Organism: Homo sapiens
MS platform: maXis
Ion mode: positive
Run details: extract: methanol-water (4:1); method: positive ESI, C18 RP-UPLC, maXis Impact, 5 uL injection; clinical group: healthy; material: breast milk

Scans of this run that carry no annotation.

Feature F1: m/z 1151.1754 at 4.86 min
<pre>
(136.076 151)
(169.100 201)
(183.149 368)
(198.125 128)
(211.147 288)
(217.133 155)
(226.118 999)
(227.119 155)
(233.131 157)
(244.173 180)
(245.128 307)
(261.124 143)
(268.166 204)
(282.183 170)
(318.143 193)
(340.158 265)
(340.182 208)
(344.201 131)
(367.235 247)
(410.242 345)
(437.218 244)
(453.247 198)
(466.208 163)
(473.239 232)
(480.324 204)
(566.324 248)
(584.301 309)
(671.401 195)
(677.391 139)
(679.407 128)
(682.356 135)
(683.370 146)
(788.430 140)
(889.549 221)
(890.554 172)
(1127.642 155)
</pre>

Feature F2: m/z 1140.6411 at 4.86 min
<pre>
(115.087 198)
(183.151 373)
(198.124 277)
(199.179 189)
(205.117 282)
(211.144 267)
(211.180 147)
(226.119 999)
(227.172 200)
(243.146 173)
(298.177 238)
(309.156 297)
(323.170 477)
(327.170 219)
(354.176 300)
(355.232 256)
(408.258 242)
(426.256 153)
(436.258 355)
(453.244 236)
(473.770 185)
(511.286 592)
(512.297 177)
(565.373 156)
(572.330 415)
(624.370 603)
(625.387 154)
(696.409 205)
(697.371 276)
(785.436 185)
(862.472 300)
(952.533 207)
(953.522 153)
(1051.607 462)
(1052.590 303)
(1059.619 146)
</pre>

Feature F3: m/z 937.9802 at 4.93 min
<pre>
(110.070 148)
(115.086 135)
(120.086 208)
(136.074 151)
(169.137 153)
(183.150 743)
(186.076 200)
(197.126 168)
(199.135 156)
(211.142 323)
(226.119 999)
(227.099 148)
(227.125 128)
(233.126 183)
(251.150 144)
(323.164 150)
(325.190 212)
(339.205 204)
(340.146 135)
(349.175 173)
(354.179 363)
(366.133 247)
(396.230 171)
(408.262 157)
(410.242 128)
(411.297 131)
(436.252 139)
(453.240 144)
(462.252 134)
(500.279 200)
(511.297 147)
(578.295 196)
(624.367 216)
(727.401 154)
(862.473 177)
(922.514 127)
</pre>

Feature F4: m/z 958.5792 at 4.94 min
<pre>
(115.089 84)
(136.074 187)
(169.132 93)
(183.148 428)
(197.129 85)
(198.123 186)
(211.143 358)
(217.133 132)
(226.118 999)
(226.154 89)
(227.118 156)
(233.130 86)
(245.129 106)
(261.122 97)
(268.164 98)
(282.180 85)
(309.157 99)
(318.142 104)
(323.173 164)
(324.226 108)
(327.167 105)
(339.201 100)
(340.160 177)
(354.175 125)
(410.239 169)
(436.252 161)
(453.245 181)
(473.237 97)
(500.281 124)
(511.290 108)
(578.299 139)
(624.371 114)
(629.326 126)
(698.349 119)
(716.356 178)
(889.544 85)
</pre>

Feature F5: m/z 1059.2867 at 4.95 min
<pre>
(129.101 120)
(169.132 198)
(183.149 491)
(197.127 115)
(198.121 157)
(211.143 540)
(217.134 164)
(226.118 999)
(226.157 138)
(227.105 124)
(227.120 135)
(233.128 96)
(245.127 109)
(268.167 121)
(282.180 111)
(309.155 144)
(323.170 233)
(327.165 129)
(339.200 126)
(340.159 108)
(354.176 169)
(366.137 122)
(408.258 116)
(426.232 114)
(436.254 235)
(440.253 104)
(453.242 175)
(470.240 114)
(507.221 137)
(511.285 173)
(566.327 141)
(598.303 185)
(624.367 129)
(697.371 111)
(862.473 146)
(946.529 129)
</pre>

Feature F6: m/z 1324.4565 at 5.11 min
<pre>
(101.071 109)
(141.105 110)
(167.116 116)
(169.096 111)
(169.134 145)
(183.148 359)
(197.125 240)
(198.122 136)
(226.118 999)
(230.114 168)
(245.127 211)
(268.170 107)
(282.182 190)
(311.217 126)
(323.170 166)
(340.156 106)
(344.198 114)
(367.236 279)
(410.244 133)
(436.255 395)
(453.249 105)
(465.232 110)
(470.243 106)
(473.244 123)
(480.320 264)
(511.282 143)
(549.335 167)
(566.350 110)
(598.301 201)
(624.379 260)
(776.470 136)
(889.488 112)
(1059.635 123)
(1067.115 151)
(1143.639 149)
(1144.651 168)
</pre>

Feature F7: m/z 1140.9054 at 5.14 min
<pre>
(169.135 167)
(183.150 681)
(197.125 217)
(198.127 145)
(211.146 609)
(226.119 999)
(226.155 265)
(233.127 154)
(268.166 200)
(282.181 290)
(295.176 158)
(309.164 195)
(318.144 217)
(323.170 360)
(339.198 161)
(340.159 201)
(356.191 149)
(367.230 152)
(406.218 149)
(408.190 149)
(410.240 276)
(425.258 237)
(436.248 240)
(438.228 163)
(470.246 204)
(487.289 162)
(511.286 269)
(578.291 199)
(624.379 280)
(625.386 153)
(626.364 164)
(658.344 179)
(663.409 165)
(671.398 176)
(698.344 165)
(946.540 164)
</pre>

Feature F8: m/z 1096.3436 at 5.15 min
<pre>
(183.149 854)
(197.128 252)
(198.123 474)
(211.145 888)
(212.150 137)
(217.136 238)
(226.119 999)
(226.153 317)
(227.101 177)
(252.106 135)
(268.166 152)
(282.178 168)
(286.140 146)
(323.167 266)
(325.181 182)
(327.163 189)
(339.208 200)
(340.163 212)
(367.230 344)
(368.238 138)
(408.266 156)
(410.236 215)
(422.242 197)
(436.250 215)
(453.245 268)
(469.257 193)
(470.238 199)
(480.310 144)
(507.232 212)
(578.296 168)
(598.307 257)
(625.371 136)
(697.367 188)
(698.371 187)
(785.442 213)
(862.473 138)
</pre>

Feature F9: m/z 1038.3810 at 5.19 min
<pre>
(110.069 125)
(115.086 146)
(120.079 120)
(169.094 101)
(169.133 166)
(183.149 598)
(197.125 103)
(198.122 203)
(211.145 361)
(217.132 101)
(226.118 999)
(227.116 155)
(245.134 110)
(268.167 296)
(318.146 137)
(323.173 167)
(324.228 163)
(327.166 189)
(339.207 191)
(340.160 203)
(344.199 132)
(367.237 111)
(408.258 106)
(410.238 200)
(436.254 285)
(440.246 108)
(453.246 216)
(454.252 116)
(470.241 102)
(480.313 124)
(533.308 102)
(578.302 137)
(697.364 125)
(716.357 102)
(776.470 157)
(946.527 106)
</pre>

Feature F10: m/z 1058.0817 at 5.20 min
<pre>
(110.071 124)
(155.117 289)
(169.133 449)
(183.148 643)
(197.129 252)
(198.126 175)
(203.121 515)
(211.143 474)
(226.120 999)
(227.124 143)
(231.117 136)
(309.157 193)
(310.211 155)
(323.171 276)
(324.228 118)
(325.186 120)
(327.167 127)
(339.200 155)
(354.178 262)
(422.241 118)
(436.257 357)
(437.257 143)
(438.305 149)
(440.251 144)
(453.247 155)
(470.241 153)
(507.224 175)
(511.287 196)
(552.318 129)
(598.298 291)
(624.372 296)
(729.405 134)
(836.522 163)
(862.473 131)
(946.523 132)
(1056.267 124)
</pre>

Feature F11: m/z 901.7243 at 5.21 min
<pre>
(110.074 123)
(115.087 172)
(155.118 197)
(169.134 162)
(183.148 437)
(197.129 173)
(198.123 204)
(203.120 255)
(211.145 339)
(217.134 124)
(226.118 999)
(226.152 144)
(227.119 101)
(231.117 87)
(233.130 96)
(245.127 143)
(280.166 89)
(282.180 78)
(309.158 83)
(310.212 93)
(323.172 155)
(324.175 81)
(324.228 87)
(325.188 145)
(327.166 97)
(339.199 93)
(354.174 218)
(436.257 95)
(448.235 81)
(453.247 137)
(464.226 91)
(507.224 120)
(511.284 99)
(624.375 108)
(697.371 78)
(836.524 94)
</pre>

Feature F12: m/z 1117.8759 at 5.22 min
<pre>
(110.069 178)
(115.085 173)
(169.132 270)
(183.149 645)
(198.124 370)
(207.115 200)
(211.143 635)
(226.122 999)
(227.117 340)
(245.127 244)
(268.170 254)
(282.182 363)
(313.186 210)
(323.176 291)
(339.204 188)
(340.180 201)
(354.179 221)
(363.167 191)
(367.233 212)
(396.226 182)
(410.235 286)
(415.251 182)
(436.260 453)
(445.242 176)
(453.239 182)
(473.238 189)
(549.298 189)
(566.333 398)
(598.303 242)
(600.276 171)
(606.361 220)
(624.377 287)
(677.393 169)
(862.487 195)
(863.485 170)
(889.539 177)
</pre>

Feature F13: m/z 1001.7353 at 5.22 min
<pre>
(101.070 209)
(110.071 154)
(136.074 163)
(169.097 152)
(169.132 150)
(183.149 448)
(197.127 190)
(198.126 270)
(211.144 540)
(212.145 147)
(217.134 162)
(226.118 999)
(227.122 197)
(245.128 168)
(268.162 156)
(323.172 174)
(325.186 141)
(327.165 146)
(340.202 137)
(354.178 218)
(381.217 161)
(410.244 140)
(436.253 207)
(453.252 190)
(470.249 142)
(507.226 133)
(511.291 216)
(572.329 149)
(572.832 124)
(578.287 124)
(598.307 214)
(624.376 173)
(697.364 139)
(732.344 127)
(777.474 137)
(862.477 149)
</pre>

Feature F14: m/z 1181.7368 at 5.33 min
<pre>
(169.096 197)
(169.136 175)
(183.149 348)
(198.124 209)
(211.144 547)
(226.119 999)
(226.154 232)
(227.125 182)
(245.130 233)
(268.164 336)
(282.183 185)
(298.176 145)
(323.171 453)
(327.163 226)
(339.203 205)
(340.163 197)
(354.180 238)
(363.163 163)
(367.238 344)
(408.260 148)
(410.239 336)
(436.257 325)
(453.244 331)
(453.287 143)
(480.320 152)
(511.288 324)
(566.327 189)
(572.322 163)
(578.301 143)
(598.308 191)
(624.375 271)
(625.377 189)
(862.475 176)
(911.491 165)
(1059.617 151)
(1143.641 241)
</pre>

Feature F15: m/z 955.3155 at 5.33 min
<pre>
(84.044 92)
(101.070 162)
(115.090 152)
(136.073 97)
(169.099 186)
(169.133 180)
(171.113 102)
(183.150 431)
(198.124 205)
(211.142 145)
(212.108 94)
(212.142 105)
(226.118 999)
(227.118 127)
(240.098 99)
(242.144 123)
(245.124 111)
(252.131 100)
(268.130 92)
(268.163 110)
(282.180 93)
(325.188 116)
(342.177 112)
(345.192 100)
(367.237 94)
(387.192 115)
(388.165 95)
(393.291 94)
(408.221 105)
(453.244 172)
(578.294 130)
(598.326 93)
(698.338 105)
(716.350 109)
(776.460 126)
(862.483 116)
</pre>

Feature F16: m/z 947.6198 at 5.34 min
<pre>
(101.072 124)
(169.135 128)
(183.149 446)
(198.122 133)
(211.144 441)
(212.145 105)
(226.118 999)
(227.101 97)
(227.123 117)
(233.129 129)
(268.166 103)
(280.160 130)
(323.170 147)
(324.177 99)
(325.186 130)
(327.162 92)
(339.202 94)
(340.168 200)
(354.177 239)
(355.185 125)
(367.239 142)
(388.166 106)
(421.270 105)
(426.223 98)
(448.224 96)
(453.246 150)
(480.318 108)
(507.221 127)
(511.287 137)
(567.335 138)
(598.311 106)
(624.370 111)
(712.398 105)
(889.539 122)
(890.519 121)
(911.487 101)
</pre>

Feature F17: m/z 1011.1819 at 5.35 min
<pre>
(115.088 98)
(169.093 115)
(169.134 332)
(183.149 501)
(207.110 96)
(211.142 506)
(226.118 999)
(226.154 142)
(227.116 98)
(227.176 105)
(233.124 123)
(242.148 120)
(245.137 115)
(268.165 214)
(282.185 95)
(323.171 134)
(324.226 120)
(327.169 164)
(340.163 97)
(356.191 104)
(367.222 135)
(410.237 162)
(426.233 95)
(436.255 123)
(441.250 105)
(453.252 118)
(456.272 126)
(507.248 111)
(550.319 114)
(553.317 94)
(578.299 122)
(598.304 119)
(624.375 107)
(677.392 93)
(697.364 151)
(728.432 101)
</pre>

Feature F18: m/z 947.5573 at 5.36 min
<pre>
(110.070 100)
(120.080 116)
(136.076 123)
(169.095 121)
(169.133 184)
(181.095 123)
(183.149 139)
(198.125 213)
(199.107 120)
(207.108 148)
(211.141 101)
(212.144 199)
(226.118 999)
(226.155 188)
(227.122 105)
(228.132 146)
(233.133 167)
(245.126 165)
(252.110 109)
(257.124 137)
(261.124 103)
(268.162 100)
(323.177 116)
(354.178 176)
(410.235 124)
(436.258 140)
(453.244 181)
(480.320 140)
(507.219 109)
(511.285 141)
(550.326 152)
(566.326 119)
(712.397 101)
(729.395 107)
(862.478 107)
(890.556 106)
</pre>

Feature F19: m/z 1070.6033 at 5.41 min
<pre>
(101.074 156)
(136.075 140)
(181.104 155)
(183.150 576)
(199.183 159)
(200.144 151)
(211.146 305)
(212.146 139)
(226.119 999)
(260.109 163)
(280.161 155)
(282.181 181)
(294.179 153)
(309.156 258)
(323.175 230)
(324.167 170)
(327.165 208)
(339.203 270)
(367.228 174)
(393.282 139)
(438.255 143)
(440.241 156)
(453.258 167)
(470.251 178)
(473.245 170)
(485.294 142)
(511.286 212)
(531.321 164)
(535.362 155)
(551.344 149)
(572.329 179)
(598.308 161)
(624.369 210)
(662.418 139)
(697.375 238)
(946.551 152)
</pre>

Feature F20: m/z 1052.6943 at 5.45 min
<pre>
(115.086 138)
(136.075 120)
(169.098 191)
(169.131 237)
(183.149 694)
(197.127 289)
(198.124 170)
(201.125 120)
(211.145 415)
(212.105 121)
(217.132 155)
(226.120 999)
(227.120 187)
(245.129 141)
(257.130 174)
(261.123 123)
(268.163 186)
(323.173 348)
(340.164 197)
(354.176 244)
(356.200 119)
(367.234 154)
(388.737 127)
(436.262 227)
(452.282 145)
(453.247 208)
(465.213 126)
(507.229 174)
(511.286 232)
(514.306 128)
(529.292 123)
(566.328 146)
(598.301 196)
(625.378 125)
(697.356 120)
(917.512 119)
</pre>

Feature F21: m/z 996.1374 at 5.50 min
<pre>
(101.071 148)
(129.102 178)
(136.075 161)
(146.091 192)
(169.133 195)
(183.148 843)
(198.125 178)
(209.090 164)
(211.145 258)
(212.147 135)
(226.118 999)
(226.154 158)
(261.125 186)
(268.162 124)
(309.161 165)
(323.175 479)
(324.219 128)
(325.183 170)
(340.177 283)
(367.235 138)
(396.224 161)
(422.248 156)
(436.255 309)
(448.240 174)
(453.234 124)
(453.268 168)
(459.233 146)
(480.306 143)
(487.268 159)
(511.286 147)
(523.326 133)
(624.363 175)
(776.473 210)
(872.524 126)
(905.494 168)
(912.524 125)
</pre>

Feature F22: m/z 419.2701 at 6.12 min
<pre>
(155.023 43)
(163.059 35)
(172.948 43)
(207.030 38)
(211.101 96)
(219.048 40)
(229.113 217)
(230.937 40)
(230.977 48)
(235.086 37)
(247.119 674)
(247.170 60)
(248.124 181)
(252.179 35)
(254.252 38)
(265.134 999)
(266.142 155)
(267.127 72)
(271.954 53)
(283.144 251)
(288.144 35)
(357.012 38)
(357.226 46)
(373.215 36)
(377.212 40)
(393.066 54)
(399.132 44)
(417.076 34)
(417.245 68)
</pre>

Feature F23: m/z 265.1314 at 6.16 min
<pre>
(110.976 49)
(112.987 70)
(121.063 59)
(133.107 75)
(134.065 52)
(146.901 48)
(151.997 66)
(153.017 45)
(155.985 49)
(168.948 59)
(196.072 48)
(203.122 63)
(208.927 63)
(211.105 90)
(212.866 50)
(214.965 54)
(217.073 65)
(229.112 164)
(247.126 360)
(262.002 58)
(265.132 999)
</pre>

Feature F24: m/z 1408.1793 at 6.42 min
<pre>
(120.083 609)
(129.103 641)
(136.077 816)
(159.094 698)
(194.113 487)
(201.119 917)
(227.098 735)
(228.137 455)
(229.114 617)
(230.110 560)
(244.120 459)
(281.194 690)
(301.154 613)
(313.150 698)
(340.116 556)
(356.194 471)
(450.156 597)
(599.833 455)
(1334.183 573)
(1369.632 637)
(1370.187 487)
(1391.859 483)
(1396.392 613)
(1403.259 475)
(1403.938 512)
(1404.058 605)
(1404.812 475)
(1404.989 467)
(1405.046 483)
(1405.529 597)
(1405.968 507)
(1406.032 641)
(1406.142 751)
(1406.367 771)
(1406.558 999)
</pre>

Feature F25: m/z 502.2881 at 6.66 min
<pre>
(120.964 79)
(147.121 44)
(158.065 33)
(165.162 33)
(195.001 219)
(273.110 39)
(280.896 40)
(339.292 308)
(340.293 77)
(350.958 39)
(353.150 44)
(357.225 31)
(360.228 34)
(379.277 36)
(380.276 32)
(385.105 40)
(441.241 128)
(442.234 40)
(459.247 999)
(460.252 252)
(461.252 34)
(475.224 38)
(476.204 46)
(502.286 175)
</pre>

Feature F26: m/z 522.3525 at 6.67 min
<pre>
(86.098 41)
(104.106 115)
(105.104 37)
(125.001 61)
(137.101 37)
(145.108 32)
(151.111 67)
(155.012 49)
(164.917 35)
(167.978 62)
(184.074 999)
(185.079 124)
(190.963 33)
(191.027 36)
(238.866 32)
(273.026 33)
(277.090 31)
(303.898 33)
(306.293 32)
(328.156 32)
(339.287 182)
(352.286 32)
(353.870 36)
(357.230 31)
(364.059 42)
(451.223 58)
(456.713 33)
(463.220 115)
</pre>

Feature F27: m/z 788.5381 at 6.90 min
<pre>
(98.975 45)
(125.027 57)
(136.921 49)
(137.135 48)
(184.074 999)
(230.975 71)
(243.131 45)
(247.242 42)
(258.929 47)
(271.070 53)
(277.076 56)
(292.969 50)
(302.135 53)
(326.961 47)
(338.107 79)
(350.261 49)
(363.240 55)
(399.047 44)
(400.339 57)
(406.941 53)
(410.034 48)
(419.260 65)
(421.199 53)
(430.239 55)
(445.044 62)
(454.120 45)
(503.261 51)
(531.151 54)
(544.338 54)
(560.157 45)
(580.533 43)
(603.526 370)
(604.531 171)
(604.612 45)
(605.543 172)
(610.106 51)
</pre>

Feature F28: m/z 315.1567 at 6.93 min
<pre>
(77.038 46)
(105.033 79)
(116.999 39)
(144.957 34)
(148.961 37)
(149.022 32)
(149.059 254)
(161.009 45)
(163.026 39)
(166.014 31)
(174.991 33)
(175.061 41)
(176.988 40)
(179.056 38)
(201.039 36)
(215.971 35)
(217.020 40)
(219.170 47)
(238.083 33)
(239.132 195)
(253.086 47)
(255.105 46)
(257.143 175)
(269.083 74)
(271.102 46)
(273.114 55)
(275.152 999)
(275.330 33)
(276.160 68)
(278.156 46)
(291.129 96)
(293.164 368)
(294.168 75)
(297.155 43)
(298.174 32)
(311.169 82)
</pre>

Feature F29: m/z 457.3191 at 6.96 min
<pre>
(239.131 103)
(257.142 267)
(258.146 32)
(275.153 999)
(276.156 160)
(277.183 75)
(293.164 446)
(294.165 67)
(311.173 54)
</pre>

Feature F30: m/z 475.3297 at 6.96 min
<pre>
(239.132 99)
(257.141 203)
(258.142 39)
(275.152 999)
(276.159 145)
(277.157 40)
(293.162 357)
(294.165 67)
(311.174 39)
</pre>
